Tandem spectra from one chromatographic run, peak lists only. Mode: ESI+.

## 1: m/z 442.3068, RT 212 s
[103.0733 | 214 / 107.0523 | 92 / 115.0544 | 66 / 118.0961 | 66 / 129.0945 | 132 / 131.0780 | 73 / 133.0853 | 112 / 143.0792 | 135 / 143.1006 | 139 / 147.1006 | 346 / 151.0811 | 73 / 173.1197 | 148 / 175.1014 | 79 / 190.1219 | 69 / 210.0806 | 69 / 225.1116 | 82 / 233.0736 | 129 / 239.0883 | 73 / 265.1647 | 76 / 268.1808 | 82 / 283.1676 | 69 / 292.1724 | 73 / 295.1877 | 73 / 326.1988 | 73 / 367.1101 | 69 / 373.1765 | 115 / 425.2753 | 188 / 442.3029 | 999]

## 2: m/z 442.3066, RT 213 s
[103.0763 | 360 / 104.0792 | 54 / 127.0756 | 59 / 129.0937 | 104 / 131.0484 | 62 / 133.0858 | 76 / 141.1145 | 62 / 147.1004 | 294 / 173.1150 | 62 / 177.1080 | 84 / 191.1270 | 160 / 229.1866 | 64 / 233.0797 | 57 / 256.0977 | 64 / 261.1709 | 59 / 265.1515 | 57 / 317.1137 | 99 / 318.3150 | 62 / 323.2074 | 81 / 340.1234 | 59 / 379.2112 | 62 / 383.1277 | 59 / 425.2766 | 200 / 425.7177 | 64 / 426.2739 | 79 / 439.2623 | 64 / 440.2059 | 133 / 442.3008 | 999]

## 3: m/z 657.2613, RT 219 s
[121.1008 | 71 / 133.0605 | 74 / 140.0561 | 74 / 149.0594 | 68 / 153.0546 | 121 / 157.0652 | 96 / 159.0548 | 78 / 173.0580 | 78 / 177.1171 | 81 / 181.0497 | 999 / 193.1051 | 78 / 197.0565 | 71 / 248.9578 | 71 / 297.1443 | 71 / 332.4042 | 96 / 339.1583 | 121 / 343.1029 | 310 / 344.1125 | 78 / 393.8962 | 81 / 403.0758 | 71 / 419.9982 | 78 / 445.6691 | 74 / 482.2028 | 78 / 499.5884 | 71 / 513.1122 | 81 / 519.2058 | 96 / 524.0778 | 78 / 640.2451 | 71]

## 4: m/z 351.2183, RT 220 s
[95.0833 | 55 / 105.0521 | 45 / 119.0856 | 100 / 120.0813 | 57 / 140.0020 | 50 / 207.1002 | 52 / 209.1193 | 59 / 221.1115 | 48 / 224.0734 | 62 / 228.0384 | 50 / 238.1118 | 52 / 250.8058 | 50 / 251.1239 | 48 / 268.1321 | 48 / 271.0832 | 57 / 281.1256 | 55 / 290.0693 | 62 / 306.9610 | 48 / 312.1485 | 52 / 317.2073 | 50 / 318.1732 | 50 / 321.6938 | 52 / 327.1685 | 50 / 331.2236 | 55 / 342.2117 | 48 / 349.1623 | 107 / 349.2003 | 262 / 351.2137 | 999]

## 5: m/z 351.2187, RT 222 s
[139.1071 | 23 / 142.0773 | 21 / 156.9928 | 24 / 178.0787 | 22 / 181.0526 | 23 / 181.1295 | 21 / 185.0165 | 24 / 189.0541 | 23 / 191.1044 | 22 / 211.1480 | 25 / 219.1438 | 24 / 223.0697 | 27 / 225.0756 | 21 / 225.1293 | 31 / 226.0879 | 25 / 262.1172 | 22 / 291.1230 | 22 / 292.1450 | 26 / 305.1678 | 22 / 309.1604 | 23 / 315.1885 | 25 / 327.8920 | 24 / 328.0721 | 24 / 328.1765 | 24 / 331.2197 | 37 / 333.2055 | 38 / 349.1988 | 147 / 351.2140 | 999]

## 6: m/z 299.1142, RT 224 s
[97.1062 | 36 / 99.0806 | 50 / 107.0860 | 52 / 127.0577 | 38 / 133.0842 | 48 / 143.0721 | 33 / 147.0985 | 36 / 160.1191 | 36 / 166.0735 | 32 / 184.1119 | 36 / 207.0716 | 38 / 207.1374 | 46 / 211.0679 | 56 / 212.0564 | 33 / 218.0775 | 32 / 237.0948 | 71 / 245.1497 | 34 / 257.2472 | 266 / 258.2487 | 53 / 262.1207 | 32 / 263.1678 | 49 / 271.0822 | 58 / 275.2610 | 40 / 278.1268 | 41 / 279.1376 | 36 / 294.2048 | 33 / 297.1505 | 97 / 299.1110 | 999]

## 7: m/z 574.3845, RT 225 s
[100.1090 | 70 / 113.1305 | 67 / 118.0702 | 73 / 147.1020 | 61 / 173.1154 | 91 / 182.1076 | 64 / 192.1257 | 64 / 197.0925 | 64 / 213.1521 | 70 / 215.0110 | 76 / 221.1352 | 70 / 227.1506 | 61 / 241.1154 | 70 / 283.1158 | 82 / 299.1107 | 94 / 300.1107 | 171 / 355.1827 | 61 / 371.1247 | 67 / 402.1345 | 61 / 420.7361 | 73 / 514.2119 | 61 / 529.9885 | 61 / 539.6022 | 64 / 557.3492 | 61 / 558.3506 | 61 / 559.1951 | 61 / 572.3148 | 64 / 574.3795 | 999]

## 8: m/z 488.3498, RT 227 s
[103.0756 | 151 / 104.0782 | 205 / 123.0801 | 90 / 131.1078 | 86 / 133.0868 | 94 / 147.1015 | 188 / 156.0949 | 102 / 175.0961 | 94 / 207.0858 | 86 / 219.1592 | 90 / 221.1381 | 86 / 229.0873 | 102 / 236.1462 | 119 / 238.1700 | 98 / 245.0831 | 98 / 249.1460 | 82 / 255.0616 | 90 / 271.1845 | 90 / 298.0639 | 90 / 353.1435 | 82 / 409.0813 | 94 / 429.1458 | 82 / 429.2725 | 86 / 442.1797 | 82 / 469.2891 | 86 / 471.3100 | 180 / 486.7720 | 90 / 488.3439 | 999]

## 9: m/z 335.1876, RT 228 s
[97.0670 | 86 / 105.0378 | 66 / 150.0675 | 93 / 159.0849 | 66 / 192.0733 | 76 / 245.0863 | 86 / 245.1550 | 52 / 271.0995 | 66 / 275.9758 | 66 / 277.1801 | 66 / 283.1827 | 80 / 294.7302 | 76 / 297.1859 | 76 / 299.2063 | 80 / 315.0989 | 66 / 318.2264 | 69 / 333.1639 | 131 / 333.2017 | 48 / 335.1843 | 999]

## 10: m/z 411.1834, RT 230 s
[217.0832 | 999 / 218.0871 | 127]

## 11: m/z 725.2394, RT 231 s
[112.0840 | 45 / 117.0721 | 43 / 125.0977 | 41 / 127.0375 | 65 / 161.0998 | 49 / 187.1130 | 41 / 195.0828 | 43 / 287.0668 | 43 / 295.1057 | 43 / 325.0786 | 74 / 335.1683 | 41 / 343.0822 | 45 / 346.0755 | 63 / 361.0906 | 282 / 362.0947 | 50 / 370.7263 | 56 / 371.0716 | 79 / 371.8641 | 41 / 372.0712 | 68 / 375.0704 | 54 / 386.1024 | 61 / 389.0869 | 667 / 390.0888 | 144 / 404.1117 | 129 / 419.1333 | 999 / 420.1376 | 185 / 421.1424 | 63 / 454.3232 | 50]

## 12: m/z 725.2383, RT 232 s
[110.0730 | 79 / 119.0508 | 76 / 127.0420 | 79 / 211.1367 | 79 / 241.1510 | 95 / 258.1061 | 82 / 339.2171 | 79 / 343.0827 | 128 / 361.0924 | 243 / 362.0973 | 85 / 382.2760 | 79 / 389.0897 | 706 / 390.0887 | 240 / 403.1082 | 108 / 404.1119 | 214 / 419.1332 | 999 / 420.1371 | 440 / 421.1363 | 108 / 467.1812 | 89 / 496.1195 | 85 / 527.8121 | 89 / 531.8346 | 85 / 553.2935 | 82 / 577.3483 | 82 / 648.3829 | 85 / 678.7739 | 99 / 683.8336 | 89 / 721.2661 | 82]

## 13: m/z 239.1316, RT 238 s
[105.0339 | 579 / 106.0368 | 45 / 163.0755 | 999 / 164.0789 | 114]

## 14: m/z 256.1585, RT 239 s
[105.0338 | 256 / 163.0756 | 999 / 164.0793 | 102]

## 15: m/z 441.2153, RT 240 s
[91.0557 | 56 / 97.0631 | 62 / 97.1003 | 68 / 105.0378 | 85 / 109.1047 | 74 / 121.0636 | 59 / 177.9939 | 77 / 182.0324 | 62 / 217.0535 | 59 / 227.1295 | 68 / 231.0686 | 59 / 231.1320 | 59 / 233.1161 | 59 / 233.1798 | 62 / 269.1161 | 77 / 290.1301 | 68 / 310.1249 | 62 / 315.2259 | 62 / 360.1344 | 68 / 367.1710 | 65 / 367.2662 | 65 / 385.0876 | 62 / 387.1151 | 65 / 387.3968 | 68 / 414.1555 | 68 / 419.3099 | 59 / 439.1989 | 77 / 441.2092 | 999]

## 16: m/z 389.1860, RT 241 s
[91.0538 | 29 / 95.0871 | 31 / 111.0441 | 83 / 127.0775 | 34 / 133.0291 | 34 / 141.0932 | 29 / 149.0241 | 53 / 155.0694 | 178 / 156.0775 | 35 / 159.0648 | 36 / 164.0530 | 29 / 173.0820 | 59 / 191.0771 | 32 / 193.0250 | 32 / 214.0819 | 36 / 217.1053 | 78 / 236.0881 | 39 / 237.1953 | 31 / 261.1327 | 53 / 269.1226 | 31 / 284.0967 | 35 / 311.0534 | 45 / 328.1285 | 34 / 333.2148 | 35 / 339.2097 | 34 / 345.1542 | 46 / 368.1163 | 35 / 389.1807 | 999]

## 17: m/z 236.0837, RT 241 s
[100.9925 | 52 / 105.0345 | 64 / 113.0610 | 26 / 117.0909 | 42 / 123.0139 | 28 / 131.0279 | 24 / 139.0046 | 37 / 141.0220 | 34 / 145.0165 | 51 / 149.0304 | 30 / 155.0704 | 95 / 159.0301 | 43 / 163.0258 | 84 / 163.0752 | 267 / 172.0577 | 27 / 179.1017 | 26 / 181.0371 | 37 / 185.0075 | 25 / 196.0893 | 26 / 203.0298 | 33 / 214.0868 | 33 / 215.0983 | 28 / 217.1113 | 34 / 219.1479 | 36 / 223.0758 | 45 / 223.0966 | 30 / 225.0877 | 37 / 236.0807 | 999]

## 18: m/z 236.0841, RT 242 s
[105.0331 | 76 / 111.0435 | 15 / 117.0904 | 50 / 123.0449 | 30 / 141.0240 | 38 / 145.0173 | 35 / 155.0705 | 54 / 161.0115 | 14 / 163.0285 | 23 / 163.0754 | 347 / 214.0836 | 38 / 217.1096 | 16 / 225.0910 | 20 / 236.0812 | 999]

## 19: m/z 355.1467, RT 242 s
[91.0500 | 58 / 111.0455 | 66 / 123.0118 | 55 / 127.0756 | 60 / 131.0871 | 58 / 135.1171 | 53 / 155.0712 | 218 / 159.0673 | 63 / 172.0525 | 58 / 179.0672 | 63 / 191.0139 | 53 / 197.0091 | 58 / 214.0967 | 63 / 224.0956 | 79 / 227.0726 | 53 / 236.0803 | 999 / 237.0817 | 121 / 255.0934 | 60 / 261.1335 | 66 / 273.0651 | 142 / 280.1763 | 79 / 291.0669 | 92 / 292.0739 | 97 / 301.1025 | 58 / 317.1598 | 53 / 336.2466 | 58 / 352.2176 | 53 / 355.1448 | 105]

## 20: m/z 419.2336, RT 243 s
[111.0844 | 52 / 125.0963 | 52 / 135.0778 | 56 / 153.0866 | 52 / 155.0633 | 54 / 157.0844 | 71 / 171.0999 | 85 / 192.0815 | 68 / 213.1116 | 526 / 214.1166 | 200 / 227.1269 | 536 / 228.1291 | 141 / 229.0482 | 52 / 231.1211 | 310 / 245.1382 | 245 / 246.1409 | 216 / 261.1093 | 118 / 283.1759 | 52 / 297.0341 | 59 / 302.1521 | 52 / 383.2086 | 324 / 384.2053 | 80 / 401.2162 | 999 / 402.2206 | 172 / 403.2146 | 68 / 417.0791 | 80 / 417.1610 | 63 / 419.2388 | 75]

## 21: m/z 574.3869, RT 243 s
[93.0662 | 80 / 123.0757 | 73 / 127.0375 | 73 / 145.0838 | 76 / 147.0985 | 94 / 148.1047 | 76 / 160.9863 | 69 / 177.1079 | 80 / 183.0962 | 91 / 190.0671 | 91 / 191.1403 | 105 / 199.1384 | 84 / 202.1319 | 80 / 219.1793 | 102 / 235.1543 | 105 / 249.0958 | 84 / 261.1143 | 203 / 263.2097 | 94 / 288.0850 | 76 / 337.0999 | 145 / 338.1019 | 124 / 340.0707 | 76 / 358.0818 | 87 / 379.7379 | 98 / 399.0941 | 76 / 455.1754 | 80 / 481.0944 | 76 / 574.3812 | 999]

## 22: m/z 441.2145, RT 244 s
[95.0852 | 65 / 123.0470 | 68 / 143.0316 | 75 / 146.0433 | 72 / 153.0620 | 82 / 156.1123 | 75 / 175.1329 | 65 / 183.1096 | 79 / 196.0447 | 99 / 209.0531 | 75 / 223.0550 | 68 / 239.0729 | 65 / 239.1405 | 75 / 245.1640 | 68 / 257.0435 | 79 / 261.1076 | 65 / 262.1495 | 68 / 291.1368 | 75 / 369.1508 | 68 / 384.6859 | 68 / 388.2504 | 79 / 393.1823 | 68 / 396.0298 | 65 / 420.1693 | 79 / 424.2054 | 65 / 425.2584 | 68 / 439.2151 | 147 / 441.2107 | 999]

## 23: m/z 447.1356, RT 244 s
[95.0871 | 33 / 104.0296 | 25 / 110.0016 | 30 / 137.0653 | 25 / 155.0723 | 36 / 173.1208 | 27 / 183.0280 | 50 / 207.0659 | 66 / 211.0281 | 52 / 216.0763 | 33 / 227.1271 | 26 / 235.0903 | 31 / 241.0717 | 39 / 261.1140 | 34 / 283.0623 | 27 / 300.0599 | 57 / 328.0581 | 91 / 341.0237 | 26 / 346.0666 | 67 / 361.0935 | 30 / 389.0802 | 59 / 399.0694 | 26 / 401.1269 | 26 / 413.2139 | 29 / 429.1176 | 78 / 432.0967 | 40 / 433.2068 | 316 / 447.1289 | 999]

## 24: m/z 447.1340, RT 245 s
[121.0724 | 54 / 141.1288 | 61 / 146.0433 | 63 / 149.0184 | 56 / 165.0196 | 52 / 205.0530 | 79 / 207.0615 | 61 / 211.0282 | 108 / 226.0461 | 132 / 229.2018 | 56 / 241.0710 | 61 / 252.1173 | 54 / 261.1302 | 54 / 272.1120 | 65 / 309.1699 | 67 / 318.0704 | 52 / 328.0585 | 54 / 344.0789 | 56 / 346.0754 | 108 / 355.1977 | 54 / 373.0520 | 81 / 376.1012 | 67 / 409.2543 | 72 / 419.1284 | 85 / 429.1139 | 81 / 430.1267 | 63 / 433.2088 | 350 / 447.1292 | 999]

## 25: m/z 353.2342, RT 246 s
[115.0929 | 71 / 131.0849 | 71 / 168.9245 | 74 / 174.1399 | 71 / 175.0830 | 61 / 176.1210 | 71 / 187.0233 | 71 / 217.0155 | 71 / 264.0685 | 77 / 277.2224 | 90 / 319.1915 | 58 / 322.1111 | 90 / 331.2180 | 51 / 351.1799 | 90 / 351.2088 | 164 / 353.2317 | 999]

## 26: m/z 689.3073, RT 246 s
[110.0725 | 47 / 131.0825 | 72 / 147.0830 | 90 / 159.1224 | 43 / 177.1144 | 47 / 181.1001 | 43 / 191.0028 | 53 / 204.0898 | 43 / 206.1484 | 43 / 233.1312 | 51 / 263.0870 | 45 / 286.1646 | 55 / 295.0885 | 49 / 390.7379 | 47 / 418.8295 | 45 / 432.2484 | 53 / 435.0181 | 47 / 486.5782 | 45 / 505.8155 | 45 / 507.5474 | 51 / 509.2912 | 51 / 521.3140 | 51 / 524.7560 | 57 / 559.7515 | 47 / 563.8276 | 47 / 603.0272 | 55 / 611.8423 | 53 / 689.2971 | 999]

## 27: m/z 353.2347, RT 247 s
[127.0778 | 37 / 155.0707 | 37 / 157.1299 | 32 / 160.1020 | 35 / 167.0459 | 45 / 203.0147 | 42 / 208.9266 | 35 / 221.1597 | 35 / 229.0993 | 34 / 259.1675 | 52 / 270.1313 | 42 / 289.1150 | 34 / 290.1131 | 32 / 293.1671 | 32 / 308.2196 | 37 / 322.1074 | 40 / 338.2582 | 34 / 346.2061 | 32 / 351.1741 | 76 / 351.2120 | 124 / 353.2304 | 999]

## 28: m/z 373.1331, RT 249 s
[102.0458 | 190 / 125.0220 | 609 / 133.0852 | 190 / 153.0172 | 999 / 154.0228 | 542 / 163.1147 | 238 / 164.0764 | 209 / 165.0545 | 418 / 237.0484 | 200 / 257.0582 | 209 / 265.0967 | 219 / 271.0554 | 247 / 272.0725 | 228 / 282.0526 | 200 / 285.0378 | 209 / 293.2064 | 219 / 297.0377 | 200 / 298.0435 | 295 / 299.0564 | 342 / 304.1599 | 228 / 315.0844 | 457 / 316.1019 | 200 / 327.0549 | 828 / 329.0705 | 219 / 337.2243 | 200 / 343.0809 | 533 / 344.0909 | 219 / 359.1089 | 200]

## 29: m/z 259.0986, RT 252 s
[89.0577 | 646 / 104.0762 | 558 / 113.0565 | 558 / 123.1177 | 705 / 137.0596 | 470 / 144.1109 | 764 / 163.0716 | 676 / 163.1478 | 676 / 167.1488 | 558 / 176.1659 | 705 / 194.9718 | 558 / 203.0347 | 735 / 207.1286 | 558 / 211.0790 | 558 / 227.1177 | 617 / 241.0136 | 646 / 257.2483 | 999]

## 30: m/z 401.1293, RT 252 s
[97.1004 | 250 / 107.0730 | 260 / 134.0930 | 210 / 135.0062 | 210 / 152.0823 | 250 / 198.0682 | 260 / 229.0461 | 310 / 229.1467 | 290 / 231.0687 | 320 / 253.0400 | 210 / 266.0559 | 220 / 267.0589 | 230 / 269.0706 | 300 / 272.0683 | 540 / 273.0701 | 210 / 278.0632 | 250 / 309.1700 | 260 / 313.0308 | 240 / 313.0765 | 300 / 339.0854 | 250 / 342.1024 | 379 / 343.0819 | 999 / 344.0789 | 230 / 352.0610 | 270 / 356.0526 | 290 / 365.1929 | 250 / 369.0632 | 270 / 399.3268 | 260]

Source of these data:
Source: Homo sapiens
Instrument: maXis
Study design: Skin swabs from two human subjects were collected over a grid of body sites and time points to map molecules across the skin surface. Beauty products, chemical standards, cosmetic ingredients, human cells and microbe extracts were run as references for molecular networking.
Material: skin swab
Project: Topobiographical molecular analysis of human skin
